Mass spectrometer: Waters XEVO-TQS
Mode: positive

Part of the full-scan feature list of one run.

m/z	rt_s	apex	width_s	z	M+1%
177.206	89	4.4e6	54	-	-
310.173	89	4.1e6	25	-	-
235.208	89	4.0e6	51	-	-
216.835	89	3.8e6	38	-	-
141.289	92	4.7e6	44	-	-
235.080	92	4.5e6	57	-	-
143.914	92	3.9e6	47	-	-
334.243	95	4.7e6	25	-	-
346.086	95	4.6e6	38	-	-
156.207	95	4.5e6	38	-	-
143.082	95	4.4e6	57	-	-
176.758	95	4.4e6	57	-	-
124.131	95	4.4e6	35	-	-
160.304	95	4.2e6	41	-	-
361.706	95	4.2e6	54	-	-
142.378	95	4.1e6	32	-	-
140.457	95	4.0e6	51	-	-
200.445	95	4.0e6	25	-	-
143.210	95	3.7e6	41	-	-
305.628	98	4.5e6	13	-	-
156.015	98	4.5e6	38	-	-
165.810	98	4.4e6	54	-	-
346.150	98	4.3e6	19	-	-
181.495	98	4.2e6	38	-	-
210.497	98	3.7e6	32	-	-
278.741	98	3.5e6	51	-	-
334.499	101	4.8e6	25	-	-
346.022	101	4.8e6	25	-	-
334.051	101	4.7e6	25	-	-
334.371	101	4.6e6	32	-	-
156.655	101	4.5e6	51	-	-
307.357	101	4.3e6	16	-	-
345.894	101	3.9e6	22	-	-
306.588	104	4.7e6	41	-	-
336.996	104	4.4e6	25	-	-
269.138	104	4.1e6	25	-	-
217.155	104	3.8e6	41	-	-
385.136	104	3.4e6	16	-	-
422.328	114	2.8e6	25	-	-
343.270	120	4.3e6	16	-	-
